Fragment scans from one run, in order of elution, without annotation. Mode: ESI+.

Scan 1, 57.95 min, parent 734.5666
# ++++ [>70%]
184.0399
# +++ [30-70%]
593.5647
# ++ [10-30%]
266.2651
# + [<10%]
717.7043 / 716.6861 / 699.6483 / 676.6680 / 647.5201 / 636.3349 / 592.6177 / 591.5546 / 580.3267 / 537.9581 / 496.3647 / 478.3056 / 377.4327 / 339.9537 / 292.2712 / 268.2800 / 184.9579

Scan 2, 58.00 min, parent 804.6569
# ++++ [>70%]
184.0730
# ++ [10-30%]
186.0774 / 185.0765
# + [<10%]
792.6754 / 679.1368 / 631.3900 / 607.1781 / 590.6051 / 514.7039 / 490.0330 / 430.0096 / 369.4490 / 340.2141 / 308.8481 / 208.1361 / 187.0799 / 147.1186 / 146.9821 / 124.9996 / 121.1002 / 109.1009 / 107.0856 / 105.0699 / 102.1278 / 97.1003 / 95.0850 / 93.0688 / 91.0540

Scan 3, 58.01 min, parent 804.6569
# ++++ [>70%]
619.5768
# +++ [30-70%]
746.6936 / 663.6116
# ++ [10-30%]
787.7162 / 786.6407 / 745.5353 / 418.3503 / 184.0298
# + [<10%]
769.7579 / 768.9326 / 762.6302 / 761.6163 / 760.9430 / 748.5446 / 703.4470 / 636.6171 / 635.6086 / 605.5726 / 447.4421 / 444.4332 / 420.3229 / 419.3611 / 417.4028 / 416.3865 / 390.3785 / 387.3670 / 386.3852 / 385.3276

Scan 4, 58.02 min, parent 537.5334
# ++++ [>70%]
281.3343
# +++ [30-70%]
299.3219
# ++ [10-30%]
519.6019 / 282.2644
# + [<10%]
520.4021 / 518.9441 / 310.3383 / 309.3562 / 271.3108 / 254.2526 / 253.3018

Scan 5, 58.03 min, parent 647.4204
# ++++ [>70%]
647.4204 / 591.3583
# +++ [30-70%]
535.2957 / 479.2332
# + [<10%]
423.1710

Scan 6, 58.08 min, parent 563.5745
# ++++ [>70%]
123.1166 / 111.1165 / 109.1009 / 97.1007
# +++ [30-70%]
151.1478 / 137.1323 / 125.1321 / 95.0851
# ++ [10-30%]
193.1947 / 179.1791 / 165.1634 / 139.1479 / 127.1115
# + [<10%]
545.5258 / 249.2567 / 235.2416 / 233.2270 / 221.2256 / 207.2103 / 191.1789 / 177.1636 / 163.1478 / 153.1638 / 149.1321 / 135.1164 / 121.1008 / 113.0958 / 107.0854

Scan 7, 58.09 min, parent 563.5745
# ++++ [>70%]
545.5433
# +++ [30-70%]
563.5719 / 546.4706 / 527.5244 / 193.1735 / 151.1014
# ++ [10-30%]
519.5110 / 207.1714 / 179.1285 / 153.1053 / 139.1083 / 137.0754 / 125.0851 / 123.0553
# + [<10%]
544.5892 / 517.6724 / 507.4544 / 503.5779 / 501.5310 / 403.4164 / 401.4748 / 392.3260 / 293.2158 / 267.2761 / 235.1827 / 233.2933 / 221.2142 / 191.1661

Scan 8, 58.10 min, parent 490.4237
# ++++ [>70%]
473.4093
# ++ [10-30%]
472.7120 / 222.1528
# + [<10%]
474.2483 / 434.4555 / 430.4385 / 252.2573 / 181.1090

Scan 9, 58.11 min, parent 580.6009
# ++++ [>70%]
281.2471
# +++ [30-70%]
562.5933
# ++ [10-30%]
545.5275 / 324.3615 / 296.3312 / 123.1167 / 109.1008 / 95.0851
# + [<10%]
535.8790 / 534.5575 / 517.5345 / 413.4926 / 402.3129 / 376.2660 / 352.3921 / 300.3254 / 268.2993 / 253.2160 / 225.1855 / 165.1626 / 151.1469 / 141.0859 / 137.1319 / 127.0764 / 121.1014 / 111.1166 / 111.0810 / 97.1009

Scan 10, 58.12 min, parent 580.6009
# ++++ [>70%]
563.5621
# +++ [30-70%]
562.7596
# ++ [10-30%]
281.2119
# + [<10%]
562.0348 / 552.5651 / 545.5499 / 544.7056 / 535.5616 / 534.6143 / 527.3087 / 525.2817 / 524.4184 / 522.5488 / 520.5229 / 519.5715 / 517.4697 / 465.4603 / 423.4580 / 381.2691 / 325.3099 / 324.3922 / 312.3755 / 300.3462 / 282.1642

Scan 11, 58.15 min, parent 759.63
# ++++ [>70%]
184.0303
# +++ [30-70%]
618.6023
# ++ [10-30%]
741.6978
# + [<10%]
741.0548 / 635.6965 / 617.5809 / 605.6849 / 295.3624 / 294.3283

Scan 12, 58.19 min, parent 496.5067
# ++++ [>70%]
461.5303
# +++ [30-70%]
479.5474 / 478.5784
# ++ [10-30%]
443.5075
# + [<10%]
480.2328 / 466.7170 / 462.5392 / 440.3231 / 422.4950 / 384.2860 / 283.2797 / 240.2824 / 233.2928 / 191.2443 / 167.2121 / 156.1056 / 139.0815 / 123.1313

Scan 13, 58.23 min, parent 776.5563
# ++++ [>70%]
392.3094
# +++ [30-70%]
385.2975
# ++ [10-30%]
758.6335
# + [<10%]
635.5952 / 508.2816 / 390.3414 / 294.3271 / 184.0611

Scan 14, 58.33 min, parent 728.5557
# ++++ [>70%]
390.2853
# ++ [10-30%]
710.5721 / 339.2963
# + [<10%]
587.5650 / 365.2574 / 364.2874 / 292.3038

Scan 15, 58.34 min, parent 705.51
# ++++ [>70%]
564.6171
# ++ [10-30%]
687.7036 / 392.3229 / 391.3112 / 366.3053 / 365.2797
# + [<10%]
688.7373 / 686.7089 / 649.5607 / 647.5298 / 563.6367 / 393.3291 / 390.2977 / 367.2749 / 364.2833 / 342.3695 / 341.3480 / 340.3279 / 339.3642 / 316.3412 / 315.2462 / 314.3755 / 311.3275 / 227.2271 / 184.0786

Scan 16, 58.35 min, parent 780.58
# ++++ [>70%]
639.6533
# +++ [30-70%]
391.3111 / 390.3623
# ++ [10-30%]
762.6812 / 392.2899
# + [<10%]
761.7016 / 737.6127 / 638.8535 / 394.3358 / 393.3315 / 389.4243 / 293.3154

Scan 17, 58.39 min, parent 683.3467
# ++++ [>70%]
666.2083 / 309.2755
# ++ [10-30%]
627.5514 / 339.9644 / 291.2995
# + [<10%]
664.8813 / 648.6788 / 626.7178 / 608.6021 / 599.8600 / 598.6768 / 585.7060 / 571.4519 / 559.6115 / 552.7274 / 537.6207 / 536.5531 / 535.9106 / 412.4944 / 377.4126 / 376.2997 / 370.4272 / 209.1798 / 193.1601

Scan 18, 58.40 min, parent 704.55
# ++++ [>70%]
563.5627
# +++ [30-70%]
365.2799
# ++ [10-30%]
686.6104 / 392.3125 / 391.3104 / 390.2754 / 366.2990 / 364.3016
# + [<10%]
685.8568 / 394.4072 / 393.2993 / 341.3126 / 340.3123 / 339.2859 / 315.3675 / 314.2673 / 313.2749 / 184.1004

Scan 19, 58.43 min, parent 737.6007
# ++++ [>70%]
662.6193 / 481.4244 / 340.3633
# +++ [30-70%]
540.4601
# ++ [10-30%]
422.4709 / 283.2980 / 198.2130
# + [<10%]
720.7602 / 719.8590 / 718.9086 / 705.7637 / 701.7401 / 681.6444 / 679.6476 / 639.5699 / 613.5900 / 552.6329 / 438.4529 / 406.3469 / 380.2686 / 368.4150 / 366.3999 / 338.4172 / 337.3115 / 316.2213 / 185.1936 / 184.0661 / 166.2133

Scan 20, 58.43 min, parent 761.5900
# ++++ [>70%]
184.0730
# ++ [10-30%]
292.2992 / 185.0765
# + [<10%]
293.3022 / 125.0002

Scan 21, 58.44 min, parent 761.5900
# ++++ [>70%]
184.0360
# ++ [10-30%]
185.0516
# + [<10%]
743.8368 / 743.0527 / 705.5968 / 637.6552 / 636.5971 / 292.2673 / 186.1227

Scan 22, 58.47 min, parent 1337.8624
# ++++ [>70%]
1320.1099 / 772.7811
# +++ [30-70%]
1175.8502 / 1134.9464 / 1116.9176 / 972.9493 / 954.7167 / 797.7229 / 630.7518
# ++ [10-30%]
1134.1317 / 971.8146 / 797.0034 / 770.8113 / 343.3712
# + [<10%]
1308.9463 / 1196.9327 / 1093.1481 / 1017.1943 / 975.6351 / 898.1871 / 852.2298 / 737.6417 / 648.7787 / 612.6481 / 606.1619 / 593.0156 / 575.8508 / 530.1723

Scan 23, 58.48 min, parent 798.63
# ++++ [>70%]
184.0542
# ++ [10-30%]
755.5875 / 185.0458
# + [<10%]
739.6893 / 738.7332 / 675.6251 / 657.6637 / 656.4816 / 511.4276 / 186.0442

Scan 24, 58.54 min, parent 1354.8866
# ++++ [>70%]
788.7035
# +++ [30-70%]
789.7385
# ++ [10-30%]
566.7719
# + [<10%]
1337.0793 / 787.6773 / 786.8005 / 567.7335 / 548.7806

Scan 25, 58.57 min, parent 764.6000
# ++++ [>70%]
184.0408
# ++ [10-30%]
186.0710 / 185.0550
# + [<10%]
526.4592 / 378.2549

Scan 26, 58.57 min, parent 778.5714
# ++++ [>70%]
389.3047
# ++ [10-30%]
390.2763 / 387.2888
# + [<10%]
418.3079 / 415.3201 / 392.2913 / 386.2769 / 361.2732 / 294.3150 / 292.2997 / 203.1791 / 175.1479 / 161.1321 / 159.1166 / 147.1166 / 145.1010 / 135.1167 / 133.1009 / 131.0854 / 121.1010 / 119.0854 / 117.0697 / 109.1009 / 107.0852 / 105.0696 / 95.0851 / 93.0695 / 91.0538

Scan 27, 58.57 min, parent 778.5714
# ++++ [>70%]
390.2745
# +++ [30-70%]
637.5931 / 389.4004
# ++ [10-30%]
760.6061 / 418.3201 / 392.2805 / 387.3450
# + [<10%]
512.3184 / 415.3008 / 394.3186 / 393.3099 / 390.8906 / 388.4646 / 386.2906 / 385.3637 / 364.2754 / 361.2794

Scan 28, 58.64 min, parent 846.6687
# ++++ [>70%]
788.7343
# +++ [30-70%]
705.6921 / 661.7336 / 184.1166
# ++ [10-30%]
787.6555 / 660.7921
# + [<10%]
829.8445 / 828.7932 / 812.3276 / 811.7009 / 786.6226 / 748.7682 / 706.9928 / 704.6789 / 674.5219 / 663.7549 / 659.6810 / 631.5231 / 580.5258 / 578.5142 / 562.3819 / 552.4253 / 526.3747 / 506.3320

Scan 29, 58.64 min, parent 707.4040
# ++++ [>70%]
351.3377
# +++ [30-70%]
690.2550
# ++ [10-30%]
333.3638 / 322.0399
# + [<10%]
688.5986 / 651.6392 / 648.6509 / 566.7166 / 564.6348 / 368.3539 / 183.9954

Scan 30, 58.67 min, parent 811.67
# ++++ [>70%]
752.6445 / 751.6506 / 184.0714
# ++ [10-30%]
793.7911 / 628.6581 / 627.6226
# + [<10%]
753.6668 / 605.7144 / 441.6738

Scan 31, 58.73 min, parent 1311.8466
# ++++ [>70%]
788.6741 / 746.6319
# ++ [10-30%]
1293.9760 / 772.7343
# + [<10%]
1258.9614 / 1254.0918 / 1195.2838 / 1140.4543 / 1131.8799 / 1090.8970 / 1085.7856 / 1074.4034 / 947.0818 / 928.8983 / 908.4547 / 814.7808 / 803.7361 / 789.6442 / 762.7568 / 747.4587 / 745.6312 / 674.4886 / 588.6862 / 566.4863 / 524.6983 / 506.3589 / 354.4356 / 309.1595

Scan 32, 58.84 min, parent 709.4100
# ++++ [>70%]
692.4295 / 351.2836
# +++ [30-70%]
691.7921 / 653.5353 / 353.3474 / 352.3525 / 324.0519
# ++ [10-30%]
690.6094 / 585.5698 / 335.3626 / 334.3928 / 333.3318 / 323.0199 / 321.9839
# + [<10%]
664.3123 / 652.4907 / 651.5506 / 650.6415 / 649.5410 / 648.7044 / 607.5297 / 563.5520 / 562.6371 / 438.4600 / 373.1748 / 370.4470 / 184.1643 / 153.1325

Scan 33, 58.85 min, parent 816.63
# ++++ [>70%]
631.6194 / 184.0461
# ++ [10-30%]
186.1418 / 185.0603
# + [<10%]
799.6146 / 798.7677 / 773.5815 / 757.6732 / 718.7427 / 675.6852 / 632.5225 / 605.6481 / 552.5253 / 506.3711 / 504.6137 / 456.5228 / 311.3469 / 283.2632

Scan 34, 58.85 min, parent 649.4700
# ++++ [>70%]
593.3957 / 537.3063
# +++ [30-70%]
536.3359 / 481.2488
# ++ [10-30%]
592.3983 / 551.3275 / 495.2650
# + [<10%]
607.3949 / 537.5857 / 537.5520 / 537.5101 / 537.4762 / 537.0621 / 535.3337 / 480.2765 / 439.2030 / 425.1865

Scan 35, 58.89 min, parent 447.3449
# ++++ [>70%]
289.1732 / 141.1321
# +++ [30-70%]
307.2047
# + [<10%]
429.4909 / 287.7420 / 167.1026 / 149.0411

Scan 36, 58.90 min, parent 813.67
# ++++ [>70%]
184.0698
# ++ [10-30%]
795.8816 / 185.0557
# + [<10%]
794.9009 / 754.6961 / 753.6782 / 752.7341 / 630.7330 / 629.7258 / 628.6503 / 186.1283

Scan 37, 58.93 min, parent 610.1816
# ++++ [>70%]
355.0693
# ++ [10-30%]
415.0359 / 400.9838 / 299.0611 / 285.0090 / 281.0505 / 266.9985 / 221.0840 / 149.0446
# + [<10%]
489.0543 / 418.9944 / 373.0799 / 344.9758 / 339.0373 / 326.9649 / 283.2629 / 239.0944 / 225.0423 / 167.0550 / 147.0655

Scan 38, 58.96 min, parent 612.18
# ++++ [>70%]
357.0670
# +++ [30-70%]
356.0700 / 355.0695 / 221.0840
# ++ [10-30%]
417.0339 / 402.9819 / 301.0581 / 299.0612 / 287.0061 / 285.0090 / 283.0478 / 281.0507 / 266.9985 / 239.0944 / 223.0805 / 222.0842 / 149.0445
# + [<10%]
420.9933 / 415.0363 / 401.9839 / 400.9830 / 300.0622 / 286.0090 / 282.0512 / 268.9957 / 264.2679 / 241.0915 / 147.0654

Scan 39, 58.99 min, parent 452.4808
# ++++ [>70%]
424.4663
# ++ [10-30%]
434.4792
# + [<10%]
435.5267 / 416.4917 / 366.4333 / 356.4036 / 354.3788

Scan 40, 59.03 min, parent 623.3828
# ++++ [>70%]
511.2597
# ++ [10-30%]
567.3219 / 455.1974
# + [<10%]
623.3842 / 566.3470 / 399.1351

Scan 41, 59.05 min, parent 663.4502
# ++++ [>70%]
495.2656
# +++ [30-70%]
496.2690 / 439.2030
# ++ [10-30%]
551.3288 / 440.2066 / 383.1407
# + [<10%]
607.3908 / 552.3320 / 384.1443 / 363.1723 / 327.0780 / 307.1094

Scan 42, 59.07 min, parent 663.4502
# ++++ [>70%]
607.6599 / 552.8138
# +++ [30-70%]
608.5067
# + [<10%]
554.7278 / 551.0080 / 496.8291

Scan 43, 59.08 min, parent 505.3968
# ++++ [>70%]
487.5671
# ++ [10-30%]
489.6816 / 447.3818 / 337.3548 / 309.3627 / 193.2258
# + [<10%]
488.6521 / 486.9212 / 445.7313 / 435.5208 / 418.7637 / 407.5021 / 393.3967 / 379.3878 / 375.4113 / 361.3394 / 351.4119 / 347.4272 / 295.3382 / 281.2793 / 267.3296 / 253.2727 / 239.2788 / 225.2710 / 197.2443 / 151.0889 / 137.1715 / 123.1103

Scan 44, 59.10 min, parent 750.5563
# ++++ [>70%]
609.7269 / 390.2807
# +++ [30-70%]
707.6007 / 663.5409 / 608.7486 / 607.5241 / 364.3357
# ++ [10-30%]
733.5617 / 732.4485 / 651.7896 / 625.6740 / 387.3589 / 184.1679
# + [<10%]
715.6155 / 664.4119 / 662.4458 / 652.5944 / 647.7876 / 628.3217 / 565.6067 / 417.4031 / 386.3397 / 385.2251 / 380.1521 / 361.2816 / 281.2610 / 185.0488 / 164.0833

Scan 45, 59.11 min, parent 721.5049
# ++++ [>70%]
184.0730
# ++ [10-30%]
581.5380 / 551.3309 / 185.0765
# + [<10%]
654.1934 / 495.2469 / 472.6598 / 337.3173 / 334.8043 / 257.0490 / 145.0846 / 136.0812 / 127.8265

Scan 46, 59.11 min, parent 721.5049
# ++++ [>70%]
581.5652
# +++ [30-70%]
663.5206 / 580.6033 / 184.0747
# + [<10%]
705.6011 / 704.8557 / 704.0338 / 694.5967 / 677.6504 / 666.5490 / 664.7999 / 661.5153 / 607.4936 / 584.6837 / 579.6308 / 511.5907 / 506.4545 / 451.4911 / 437.2429 / 350.9199 / 327.2420 / 291.2020 / 186.2245 / 185.0928

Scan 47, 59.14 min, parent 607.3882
# ++++ [>70%]
495.2647
# ++ [10-30%]
551.3279 / 439.2023
# + [<10%]
607.3907 / 383.1401

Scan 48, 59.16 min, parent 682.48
# ++++ [>70%]
665.5651
# +++ [30-70%]
664.6342
# ++ [10-30%]
626.4960 / 383.3559
# + [<10%]
673.6417 / 666.5142 / 647.7638 / 646.6046 / 627.6118 / 625.7032 / 624.7145 / 620.7081 / 608.7902 / 590.6372 / 581.6842 / 552.5032 / 549.7977 / 540.6224 / 537.5797 / 526.6230 / 504.4652 / 431.2840 / 430.3671 / 411.4118 / 409.4319 / 354.3125 / 311.3817 / 285.1044

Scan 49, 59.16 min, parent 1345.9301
# ++++ [>70%]
1142.9446
# +++ [30-70%]
981.0336 / 762.7109 / 656.7551 / 638.7639
# ++ [10-30%]
1327.5420 / 1033.9490 / 818.9853 / 761.7045
# + [<10%]
1329.0292 / 1293.2921 / 1284.9218 / 1184.7849 / 1142.1362 / 837.6273 / 804.5890 / 789.8592 / 776.8431 / 664.7351 / 623.5806 / 621.4585 / 617.6110 / 608.4329 / 554.4892 / 538.4572 / 434.5053 / 383.3728 / 287.2729

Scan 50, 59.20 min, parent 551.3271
# ++++ [>70%]
495.2650 / 439.2024
# ++ [10-30%]
383.1401
# + [<10%]
551.3282 / 327.0774

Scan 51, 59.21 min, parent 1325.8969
# ++++ [>70%]
664.5065 / 663.4578
# +++ [30-70%]
608.4012 / 607.4232 / 495.2750
# ++ [10-30%]
552.3397 / 551.3416 / 496.3043
# + [<10%]
440.2204 / 439.1980 / 384.1412 / 383.0986 / 327.1011

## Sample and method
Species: Homo sapiens
Mass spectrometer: LTQ Orbitrap Velos
Study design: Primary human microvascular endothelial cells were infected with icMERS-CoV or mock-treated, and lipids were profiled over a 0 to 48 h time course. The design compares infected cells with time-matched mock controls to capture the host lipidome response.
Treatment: icMERS-CoV infection
Extract: MPLEx chloroform phase (lipids)
Method: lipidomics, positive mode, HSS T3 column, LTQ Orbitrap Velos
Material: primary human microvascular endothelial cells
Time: 36 h
Title: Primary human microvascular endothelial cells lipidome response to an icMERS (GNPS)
